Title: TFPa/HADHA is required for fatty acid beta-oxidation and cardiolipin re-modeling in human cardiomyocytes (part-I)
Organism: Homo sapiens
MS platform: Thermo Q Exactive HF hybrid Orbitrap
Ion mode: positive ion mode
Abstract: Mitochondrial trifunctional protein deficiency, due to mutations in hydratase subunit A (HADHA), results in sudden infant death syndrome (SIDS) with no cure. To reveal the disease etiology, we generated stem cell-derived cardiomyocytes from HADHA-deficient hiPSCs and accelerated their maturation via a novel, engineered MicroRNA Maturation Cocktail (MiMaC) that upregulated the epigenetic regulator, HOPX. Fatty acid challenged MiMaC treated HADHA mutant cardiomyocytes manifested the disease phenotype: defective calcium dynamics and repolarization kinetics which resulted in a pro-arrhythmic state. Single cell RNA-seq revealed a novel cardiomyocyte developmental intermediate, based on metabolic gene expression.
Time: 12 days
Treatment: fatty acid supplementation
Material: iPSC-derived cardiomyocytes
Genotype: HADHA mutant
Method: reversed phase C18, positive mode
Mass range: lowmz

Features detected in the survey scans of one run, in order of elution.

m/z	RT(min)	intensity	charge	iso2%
181.0259	0.41	1.0e6	-	-
151.0964	0.41	1.0e6	-	-
220.1178	0.41	6.1e5	-	-
147.1127	0.41	5.6e5	-	-
218.9818	0.41	5.2e5	-	-
284.1064	0.41	4.4e5	-	-
203.0078	0.41	4.2e5	-	-
239.1488	0.41	4.0e5	-	-
168.1229	0.41	3.1e5	-	-
134.0599	0.41	2.7e5	-	-
136.0618	0.41	2.7e5	-	-
121.0396	0.41	2.5e5	-	-
196.0968	0.41	2.3e5	-	-
172.1330	0.42	1.4e6	1	-
190.1437	0.42	1.3e6	-	-
151.0352	0.42	9.1e5	1	11
123.0553	0.42	3.2e6	-	-
164.0738	0.42	4.9e5	-	-
363.1008	0.43	8.6e5	-	-
200.0738	0.43	6.9e5	-	-
157.0834	0.43	4.5e5	-	-
219.1126	0.43	4.5e5	-	-
144.1747	0.43	4.3e5	-	-
226.0838	0.43	3.9e5	-	-
203.1390	0.44	1.9e6	1	-
165.0757	0.44	1.4e6	-	-
260.1855	0.44	1.1e6	-	-
316.1753	0.44	1.1e6	1	-
131.1623	0.44	8.4e5	-	-
180.1019	0.44	8.2e5	-	-
217.1545	0.44	7.6e5	-	-
304.2117	0.44	4.9e5	-	-
170.1174	0.44	4.7e5	-	-
176.1222	0.44	3.5e5	-	-
168.0654	0.44	3.0e5	-	-
210.1098	0.44	2.5e5	-	-
367.1147	0.44	2.3e5	-	-
135.0804	0.45	1.5e6	-	-
198.1488	0.45	7.9e5	-	-
216.1593	0.45	5.1e5	-	-
343.1862	0.45	4.8e5	-	-
152.0472	0.45	4.1e5	-	-
193.1435	0.45	3.7e5	-	-
238.1414	0.45	3.0e5	-	-
261.2170	0.45	2.8e5	-	-
133.0759	0.45	2.7e5	-	-
254.1151	0.45	2.5e5	-	-
160.0756	0.45	2.2e5	-	-
332.2430	0.45	1.9e6	-	-
288.2168	0.45	1.1e6	-	-
485.1573	0.45	8.7e5	1	-
236.1675	0.45	5.2e5	-	-
471.1413	0.45	4.0e5	-	-
135.0837	0.45	3.1e5	-	-
156.0767	0.46	1.5e6	1	-
212.1646	0.46	1.5e6	-	-
230.1750	0.46	1.3e6	-	-
223.0898	0.46	1.1e6	-	-
399.1443	0.46	1.0e6	1	-
181.0429	0.46	1.0e6	-	-
251.1851	0.46	7.5e5	-	-
275.2328	0.46	7.1e5	-	-
252.1568	0.46	5.1e5	-	-
187.0615	0.46	4.7e5	-	-
268.1309	0.46	4.1e5	-	-
335.0890	0.46	3.4e5	-	-
231.1702	0.46	3.0e5	-	-
180.0589	0.46	2.4e5	-	-
342.1910	0.46	2.3e5	-	-
350.2540	0.46	2.2e5	-	-
186.2215	0.47	2.7e6	1	-
217.1068	0.47	1.9e6	-	-
234.1334	0.47	6.1e5	-	-
483.1415	0.47	5.7e5	1	-
386.1899	0.47	5.6e5	1	-
200.1644	0.47	4.9e5	-	-
214.0738	0.47	2.7e5	-	-
499.1364	0.47	2.3e5	-	-
214.0799	0.48	6.8e5	-	-
214.1015	0.48	5.9e5	-	-
216.1954	0.48	4.9e5	-	-
302.1151	0.48	3.7e5	1	-
149.0598	0.48	3.5e5	-	-
334.2221	0.48	3.3e5	-	-
144.9821	0.48	3.3e5	-	-
271.1534	0.48	2.1e5	-	-
481.1257	0.49	2.2e6	1	6
224.1855	0.49	2.1e6	1	-
443.1697	0.49	1.7e6	1	-
282.1465	0.49	9.7e5	-	-
358.2586	0.49	4.8e5	-	-
274.0837	0.49	4.4e5	-	-
229.1408	0.49	4.2e5	-	-
306.1909	0.49	4.0e5	-	-
257.0572	0.49	3.4e5	-	-
311.1464	0.49	2.9e5	-	-
183.0916	0.49	2.1e5	-	-
163.1327	0.49	2.8e6	-	-
460.1963	0.49	2.6e6	1	-
266.1725	0.49	2.3e6	1	-
488.2276	0.49	2.1e6	1	-
252.2167	0.49	1.3e6	1	-
308.0909	0.49	1.1e6	1	-
465.1518	0.49	1.0e6	1	-
131.1065	0.49	5.1e5	-	-
288.2279	0.49	3.6e5	-	-
895.3499	0.49	2.3e5	-	-
431.2061	0.50	1.9e6	1	6
475.2434	0.50	1.3e6	1	-
519.3059	0.50	1.3e6	1	-
214.1795	0.50	6.1e5	1	-
586.3120	0.50	4.8e5	1	-
532.3268	0.50	4.7e5	1	-
518.3113	0.50	4.6e5	-	-
578.2594	0.50	4.0e5	-	-
134.0447	0.50	2.7e5	-	-
413.1955	0.50	2.5e5	-	-
462.2126	0.50	2.4e5	-	-
490.2548	0.50	2.4e5	-	-
577.3116	0.50	2.1e5	-	-
492.2592	0.51	3.9e5	1	-
464.2278	0.51	2.8e5	1	-
125.9862	0.51	2.5e5	-	-
462.2487	0.52	3.8e5	-	-
455.1465	0.52	2.9e5	1	-
316.2481	0.52	1.9e6	1	-
431.0945	0.52	1.7e6	1	-
149.0233	0.53	2.5e6	-	-
324.2167	0.54	2.5e6	1	-
384.2744	0.54	3.3e5	1	-
474.2484	0.55	2.7e6	1	-
228.1957	0.55	2.3e6	1	-
268.1936	0.55	1.5e6	1	-
467.1465	0.55	1.3e6	1	6
451.1725	0.55	8.6e5	1	-
273.2535	0.55	7.6e5	1	-
429.1904	0.55	7.5e5	1	-
290.0744	0.55	5.1e5	-	-
330.0728	0.55	4.9e5	1	-
250.1776	0.55	3.9e5	-	-
245.1682	0.55	3.8e5	-	-
473.2278	0.55	3.1e5	-	-
664.1157	0.55	2.6e5	-	-
163.0752	0.55	2.4e5	-	-
261.1097	0.55	2.3e5	-	-
446.2170	0.56	1.5e6	1	-
292.1753	0.56	2.3e5	-	-
283.1803	0.56	2.2e5	-	-
273.0908	0.56	1.2e6	1	-
366.2635	0.56	2.2e5	-	-
404.2065	0.58	2.9e6	1	-
387.1799	0.58	2.4e6	1	-
342.2638	0.58	1.0e6	1	-
272.2219	0.58	3.6e5	-	-
409.1618	0.58	2.9e5	-	-
187.0574	0.59	2.9e5	-	-
192.1382	0.59	4.4e5	1	-
124.0869	0.59	4.2e5	-	-
129.1021	0.59	3.7e5	-	-
386.2898	0.60	2.2e6	1	-
453.1672	0.61	3.2e6	1	-
506.2744	0.61	3.2e6	1	-
459.2487	0.61	2.5e6	-	-
516.3316	0.61	2.3e6	1	-
534.3058	0.61	2.2e6	1	-
281.1380	0.61	1.6e6	-	-
511.2296	0.61	1.4e6	1	-
488.3000	0.61	1.1e6	-	-
343.2952	0.61	4.0e5	-	-
570.3169	0.61	3.8e5	-	-
259.1472	0.61	3.4e5	-	-
135.0805	0.61	3.3e5	-	-
489.2475	0.61	3.1e5	-	-
233.1118	0.61	2.7e5	-	-
600.2616	0.61	2.6e5	-	-
397.2010	0.61	2.6e5	-	-
150.0266	0.61	2.5e5	-	-
608.0883	0.61	2.3e5	-	-
401.1954	0.62	9.4e5	-	-
431.2058	0.62	4.4e5	-	-
159.0302	0.62	4.1e5	-	-
184.0732	0.62	3.8e5	-	-
419.2251	0.62	3.0e5	-	-
297.1330	0.62	2.6e5	-	-
449.2359	0.62	2.5e5	-	-
267.1854	0.63	1.0e6	-	-
393.2857	0.63	7.8e5	-	-
158.1538	0.63	3.3e5	-	-
327.0080	0.63	2.3e5	-	-
225.1959	0.63	2.3e6	-	-
269.2018	0.63	5.9e5	-	-
188.0547	0.63	2.7e5	-	-
214.1051	0.63	2.3e5	-	-
630.0709	0.64	2.2e5	-	-
274.2735	0.65	5.3e5	-	-
474.2844	0.66	2.4e6	-	-
570.3158	0.66	1.1e6	-	-
446.2530	0.66	2.8e6	-	-
120.0891	0.66	2.7e6	-	-
299.1485	0.66	2.7e6	-	-
133.0652	0.66	1.9e6	-	-
304.2077	0.66	1.5e6	-	-
474.2614	0.66	1.3e6	-	-
211.6064	0.67	2.9e6	-	-
458.2532	0.67	2.1e6	-	-
211.6126	0.67	1.4e6	-	-
147.0650	0.67	1.1e6	-	-
473.2645	0.68	2.2e6	-	-
387.1931	0.69	2.5e6	-	-
214.2527	0.71	1.8e6	-	-
148.0604	0.71	8.2e5	-	-
308.0909	0.71	5.9e5	-	-
490.2796	0.72	7.0e5	-	-
130.0498	0.72	2.4e5	-	-
288.2895	0.73	3.3e6	1	-
402.2272	0.73	3.0e6	1	-
385.2005	0.73	2.6e6	1	-
430.2580	0.73	2.0e6	1	-
241.1731	0.73	1.5e6	-	-
230.2476	0.73	7.6e5	-	-
462.2490	0.73	6.5e5	-	-
124.0869	0.73	4.9e5	-	-
227.2004	0.73	4.6e5	-	-
413.1953	0.73	3.7e5	-	-
279.1224	0.73	2.4e5	-	-
244.2633	0.73	2.4e5	-	-
664.1152	0.73	2.3e5	-	-
860.4211	0.74	1.0e6	-	-
451.2084	0.74	6.6e5	1	-
316.2841	0.74	6.4e5	-	-
472.3054	0.74	5.2e5	-	-
358.2950	0.74	4.5e5	-	-
530.3473	0.74	4.4e5	1	-
888.4517	0.74	4.2e5	-	-
272.2579	0.74	4.2e5	-	-
866.3783	0.74	2.9e5	-	-
149.0233	0.74	2.8e6	-	-
163.1327	0.75	2.5e6	-	-
214.1017	0.75	6.2e5	-	-
192.0243	0.75	2.8e5	-	-
125.9862	0.76	2.2e5	-	-
184.0733	0.77	4.8e5	-	-
330.0728	0.77	2.5e5	-	-
630.0703	0.77	2.1e5	-	-
156.1131	0.78	7.3e5	-	-
230.1401	0.78	4.5e5	-	-
331.2166	0.79	6.3e5	1	-
166.0975	0.79	4.9e5	-	-
214.0735	0.80	2.4e5	-	-
860.4214	0.83	3.1e5	-	-
396.3107	0.84	1.7e6	1	4
233.1117	0.84	3.5e5	-	-
440.3368	0.87	1.7e6	1	4
334.2949	0.87	3.1e5	1	-
298.2740	0.88	4.2e5	1	-
468.3080	0.88	2.5e5	1	-
464.3369	0.91	1.0e6	1	3
329.1534	0.91	2.5e5	-	-
420.3104	0.91	2.2e5	1	-
304.2998	0.92	4.9e5	1	-
148.0604	0.92	3.6e5	-	-
374.2687	0.92	2.4e5	1	-
396.3106	0.93	2.1e6	1	3
502.3160	0.94	2.7e6	1	6
457.2582	0.94	1.3e6	1	6
474.2848	0.94	9.3e5	1	-
144.9821	0.94	3.7e5	-	-
316.2269	0.95	6.0e5	1	-
446.3261	0.95	6.0e5	1	-
344.2582	0.95	4.5e5	1	-
479.2402	0.95	2.1e5	1	-
129.1022	0.95	4.1e5	-	-
322.2375	0.96	6.3e5	1	-
364.2844	0.96	2.5e5	-	-
294.2062	0.97	1.5e6	1	-
221.1171	0.97	3.0e5	-	-
149.0233	0.98	3.0e6	-	-
372.2168	0.99	2.7e5	-	-
355.1901	0.99	2.6e5	1	-
422.3736	1.00	1.2e6	1	-
494.3239	1.00	3.8e5	1	-
466.3526	1.01	1.9e6	1	5
267.1719	1.02	2.1e5	-	-
544.3397	1.02	1.3e6	1	6
520.3397	1.03	7.4e5	1	-
316.3209	1.03	5.4e5	1	-
152.0472	1.03	4.2e5	-	-
502.2926	1.04	9.9e5	1	-
318.3001	1.06	9.9e5	1	-
846.4421	1.06	2.3e5	1	-
149.0233	1.08	2.9e6	-	-
358.2010	1.09	5.4e5	-	-
313.1432	1.09	5.2e5	-	-
141.0003	1.10	2.1e6	1	-
448.3417	1.10	2.7e5	1	-
307.2168	1.11	3.1e5	1	-
268.1937	1.12	2.6e6	-	-
184.0995	1.12	6.6e5	1	-
371.2490	1.12	3.6e5	1	-
520.3395	1.12	3.1e5	1	-
185.1074	1.12	2.4e5	-	-
446.3263	1.12	2.4e5	1	-
466.2925	1.12	9.3e5	1	-
316.3209	1.12	4.8e5	1	-
472.3417	1.12	3.3e5	1	-
332.3310	1.13	4.3e5	1	-
284.2946	1.14	1.1e6	1	-
572.3346	1.16	1.1e6	1	10
298.3468	1.16	4.2e5	1	-
466.3526	1.16	4.2e5	1	-
282.2790	1.17	3.2e6	1	2
386.3262	1.17	1.1e6	1	-
259.1473	1.17	5.0e5	-	-
129.1022	1.17	4.0e5	-	-
131.1623	1.18	5.3e5	-	-
214.0739	1.18	2.9e5	-	-
141.0003	1.19	2.2e6	-	-
214.1017	1.19	7.3e5	-	-
530.2875	1.20	1.8e6	1	5
292.2844	1.20	5.5e5	1	-
552.2697	1.20	3.5e5	1	-
247.2267	1.20	1.4e6	1	-
264.2531	1.20	6.5e5	1	-
371.1980	1.20	2.9e5	1	-
492.3679	1.20	2.8e5	1	-
156.1131	1.21	8.5e5	-	-
124.0869	1.21	4.0e5	-	-
418.3526	1.22	2.9e5	-	-
488.2746	1.23	1.5e6	1	6
510.2565	1.23	7.4e5	1	-
395.2766	1.23	3.0e5	1	-
340.2303	1.23	3.0e5	-	-
518.3215	1.23	2.7e5	-	-
449.1852	1.23	3.9e5	1	-
468.3684	1.23	3.1e5	1	-
332.3310	1.24	8.6e5	1	-
163.1328	1.28	2.9e6	-	-
474.3577	1.28	7.5e5	1	-
412.3420	1.31	4.1e5	1	-
468.3682	1.31	6.0e5	1	-
327.1523	1.31	4.0e5	1	-
324.2871	1.32	3.5e5	1	-
198.1766	1.32	2.5e5	-	-
302.3052	1.33	1.2e6	1	-
285.1612	1.33	5.5e5	-	-
194.1174	1.33	4.6e5	-	-
518.3214	1.36	3.0e6	1	5
124.0870	1.36	4.5e5	-	-
124.0824	1.36	4.3e5	-	-
576.2799	1.36	3.4e5	1	24
395.2768	1.38	2.9e5	1	-
544.3371	1.38	2.7e5	1	-
332.3310	1.39	1.9e6	1	-
454.2928	1.39	4.5e5	1	-
330.3366	1.39	5.4e5	1	-
480.3083	1.41	2.5e5	1	-
474.3576	1.43	2.2e5	-	-
141.0004	1.45	2.1e6	1	-
530.3238	1.46	2.9e5	1	-
214.0991	1.46	5.4e5	-	-
284.2946	1.47	2.8e5	-	-
375.3216	1.48	7.6e5	1	-
170.1174	1.48	2.2e5	-	-
228.2322	1.49	2.6e5	-	-
544.3372	1.50	4.0e5	1	-
360.2532	1.52	4.1e5	1	-
198.1766	1.53	2.4e5	-	-
532.3367	1.53	2.4e5	1	-
601.3346	1.53	2.3e5	1	-
480.3090	1.54	6.1e5	1	-
480.3447	1.54	2.0e6	1	4
163.1328	1.55	3.1e6	-	-
330.2426	1.58	4.3e5	1	-
550.3502	1.58	2.7e5	1	-
286.3104	1.58	4.4e5	1	-
172.1331	1.59	2.5e5	-	-
438.2975	1.60	2.7e6	1	4
482.3602	1.60	1.1e6	1	-
375.3214	1.60	6.6e5	1	-
304.2998	1.60	3.6e5	-	-
482.2619	1.60	3.6e5	-	-
131.1623	1.61	6.5e5	-	-
448.3392	1.61	2.1e5	-	-
476.3732	1.63	1.9e6	1	5
198.1766	1.64	2.5e5	-	-
470.3839	1.65	5.0e5	1	-
558.3192	1.65	4.0e5	1	-
450.3575	1.67	1.0e6	1	-
326.3779	1.67	7.4e5	1	-
129.1022	1.68	4.3e5	-	-
414.3575	1.68	4.3e5	1	-
127.5862	1.69	6.1e5	-	-
590.2956	1.69	5.4e5	1	34
127.5893	1.69	4.1e5	-	-
506.3604	1.69	4.2e5	1	-
346.2396	1.70	2.8e5	-	-
331.2168	1.70	2.5e5	1	-
468.3894	1.73	2.4e5	-	-
508.3761	1.75	6.6e5	1	-
424.3631	1.75	2.1e5	1	-
